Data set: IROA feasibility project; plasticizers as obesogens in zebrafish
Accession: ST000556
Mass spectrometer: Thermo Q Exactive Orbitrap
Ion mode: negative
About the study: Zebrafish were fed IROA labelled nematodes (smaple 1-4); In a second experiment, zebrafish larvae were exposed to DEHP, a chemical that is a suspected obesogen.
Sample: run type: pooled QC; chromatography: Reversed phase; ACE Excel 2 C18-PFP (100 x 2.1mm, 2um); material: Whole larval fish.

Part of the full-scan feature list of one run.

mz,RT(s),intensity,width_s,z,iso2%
88.901,257,8.3e4,3,-,-
115.015,258,2.0e4,2,-,-
89.076,259,8.7e4,1,-,-
100.988,259,7.2e4,1,-,-
88.899,260,1.3e5,3,-,-
313.946,260,1.7e4,2,-,-
424.921,260,4.7e4,215,-,-
78.958,262,2.1e4,4,-,-
100.988,263,7.7e4,6,-,-
240.910,263,5.4e4,215,-,-
263.939,263,1.8e4,4,-,-
246.944,264,2.7e4,13,-,-
229.963,264,1.7e4,3,-,-
166.924,265,3.0e4,20,-,-
120.002,265,1.8e4,5,-,-
92.007,266,7.3e4,148,-,-
216.930,267,9.4e4,231,-,-
117.115,267,1.5e4,1,-,-
88.901,267,9.8e4,2,-,-
78.959,267,1.7e4,5,-,-
102.020,267,1.5e4,8,-,-
446.899,268,1.7e4,2,-,-
180.999,268,1.6e4,2,-,-
116.949,268,1.5e4,21,-,-
196.941,268,1.9e4,2,-,-
286.934,268,1.7e4,5,-,-
313.945,269,1.6e4,2,-,-
121.030,269,2.5e4,7,-,-
89.011,269,1.2e5,4,-,-
256.902,269,1.7e4,3,-,-
100.988,270,6.9e4,7,-,-
199.937,270,1.5e4,2,-,-
298.916,270,1.9e4,3,-,-
198.894,271,2.2e4,3,-,-
322.898,271,5.1e4,199,-,-
111.020,271,1.5e4,5,-,-
144.945,272,1.8e4,3,-,-
231.978,272,1.9e4,1,-,-
310.931,273,2.0e4,4,-,-
256.902,273,1.7e4,3,-,-
334.877,273,1.6e4,4,-,-
115.015,274,2.1e4,3,-,-
196.921,274,6.4e4,229,-,-
290.933,274,1.5e4,4,-,-
230.975,275,1.6e4,3,-,-
446.900,275,1.6e4,3,-,-
103.999,275,1.5e4,4,-,-
219.893,275,2.9e4,2,-,-
344.880,276,1.7e4,2,-,-
132.995,276,3.5e4,33,-,-
170.941,276,3.5e4,71,-,-
352.931,277,2.0e4,7,-,-
89.075,277,1.4e5,5,-,-
100.988,277,7.0e4,5,-,-
88.899,277,1.2e5,3,-,-
129.976,278,1.5e4,2,-,-
298.916,278,2.3e4,5,-,-
238.877,278,2.5e4,3,-,-
100.988,278,7.0e4,2,-,-
89.075,279,9.6e4,1,-,-
208.947,279,2.6e4,8,-,-
202.941,279,6.6e4,231,-,-
302.899,279,1.9e4,2,-,-
258.971,279,1.5e4,2,-,-
100.988,280,6.2e4,2,-,-
101.007,280,1.6e4,2,-,-
157.979,281,1.8e4,3,-,-
78.958,281,1.7e4,2,-,-
334.920,282,6.7e4,218,-,-
180.999,282,1.7e4,4,-,-
100.988,282,7.6e4,3,-,-
229.963,283,1.7e4,3,-,-
88.901,283,8.3e4,2,-,-
146.010,283,1.5e4,4,-,-
162.988,283,1.8e4,3,-,-
88.899,284,9.6e4,2,-,-
278.980,284,3.7e4,81,-,-
298.916,284,2.1e4,2,-,-
536.897,285,1.5e4,2,-,-
102.020,285,1.5e4,5,-,-
374.912,285,2.4e4,15,-,-
88.899,286,1.2e5,1,-,-
114.984,286,1.6e4,1,-,-
136.932,286,1.7e4,1,-,-
198.894,286,1.7e4,4,-,-
89.076,286,5.7e4,6,-,-
308.915,286,1.9e4,3,-,-
290.933,287,1.5e4,3,-,-
310.931,288,2.0e4,3,-,-
121.030,288,3.0e4,4,-,-
100.988,288,7.8e4,9,-,-
219.893,288,2.0e4,1,-,-
102.020,288,1.5e4,1,-,-
238.878,289,1.8e4,2,-,-
117.115,290,1.6e4,1,-,-
88.901,290,1.1e5,1,-,-
112.989,290,1.8e4,5,-,-
328.907,291,2.5e4,5,-,-
89.074,292,1.0e5,3,-,-
89.077,292,6.4e4,2,-,-
308.915,292,1.9e4,5,-,-
330.922,293,1.8e4,14,-,-
102.949,293,1.5e4,9,-,-
114.990,294,1.8e4,4,-,-
224.963,294,3.4e4,117,-,-
78.958,295,2.4e4,3,-,-
100.988,295,7.6e4,2,-,-
222.947,295,2.6e4,14,-,-
419.906,295,2.0e4,2,-,-
93.008,296,4.1e4,250,-,-
219.893,296,2.0e4,1,-,-
313.946,296,1.8e4,2,-,-
186.965,296,8.9e4,220,-,-
256.902,296,1.6e4,2,-,-
88.901,296,6.9e4,3,-,-
208.917,296,2.3e4,8,-,-
88.899,296,1.4e5,1,-,-
202.970,297,3.7e4,193,-,-
290.947,297,2.9e4,8,-,-
180.999,297,1.7e4,2,-,-
310.917,298,1.8e4,1,-,-
101.007,298,1.7e4,3,-,-
94.980,298,1.7e4,2,-,-
263.939,298,1.6e4,2,-,-
112.989,299,2.2e4,2,-,-
230.976,299,1.6e4,2,-,-
150.962,300,2.9e4,8,-,-
115.015,300,1.8e4,1,-,-
88.901,300,9.3e4,3,-,-
344.880,301,1.8e4,2,-,-
298.916,302,2.4e4,3,-,-
100.988,302,8.3e4,9,-,-
111.020,302,1.6e4,2,-,-
307.928,302,5.1e4,214,-,-
226.928,302,2.0e4,3,-,-
144.945,302,1.9e4,2,-,-
446.898,302,1.5e4,2,-,-
256.902,303,2.0e4,4,-,-
88.899,304,1.2e5,4,-,-
318.829,304,1.7e4,4,-,-
116.035,304,1.5e4,3,-,-
340.937,304,2.1e4,6,-,-
100.988,305,7.5e4,1,-,-
286.934,305,2.2e4,2,-,-
160.918,305,1.9e4,1,-,-
352.931,305,1.8e4,5,-,-
238.878,305,1.5e4,1,-,-
138.965,306,4.2e4,210,-,-
184.970,306,2.2e4,5,-,-
89.077,307,3.8e4,1,-,-
198.894,307,2.2e4,2,-,-
219.949,307,1.7e4,2,-,-
88.902,308,6.9e4,1,-,-
115.999,308,1.9e4,2,-,-
178.884,308,1.6e4,2,-,-
88.899,308,1.4e5,1,-,-
144.945,309,1.9e4,5,-,-
246.944,310,2.5e4,7,-,-
229.963,310,2.0e4,2,-,-
96.960,310,6.2e4,269,-,-
116.986,311,4.9e4,2,-,-
112.989,311,1.9e4,3,-,-
211.981,311,1.5e4,2,-,-
128.959,311,1.8e4,2,-,-
88.902,312,8.4e4,2,-,-
184.970,312,2.4e4,4,-,-
156.962,312,2.2e4,19,-,-
259.876,312,4.1e4,2,-,-
162.988,313,1.9e4,13,-,-
219.893,313,1.9e4,2,-,-
180.999,314,2.4e4,2,-,-
100.988,314,7.5e4,12,-,-
308.914,315,2.2e4,2,-,-
144.945,315,1.7e4,3,-,-
226.927,316,1.5e4,2,-,-
440.884,316,1.9e4,3,-,-
103.999,317,1.6e4,7,-,-
530.880,317,2.3e4,15,-,-
286.934,317,1.9e4,2,-,-
238.877,317,2.4e4,3,-,-
256.902,317,1.6e4,3,-,-
144.976,317,2.8e4,5,-,-
536.897,317,1.9e4,2,-,-
157.979,317,1.9e4,7,-,-
231.955,318,1.5e4,2,-,-
246.970,319,2.3e4,5,-,-
170.921,319,1.7e4,3,-,-
89.076,319,1.0e5,1,-,-
308.930,319,1.7e4,2,-,-
88.901,319,8.1e4,2,-,-
204.980,319,5.0e4,202,-,-
100.985,319,2.5e4,4,-,-
219.893,319,2.2e4,1,-,-
100.988,320,7.1e4,3,-,-
198.894,320,1.8e4,3,-,-
144.923,321,2.5e4,2,-,-
212.966,321,1.9e4,2,-,-
88.901,322,8.4e4,2,-,-
313.947,322,1.9e4,1,-,-
100.988,323,7.3e4,2,-,-
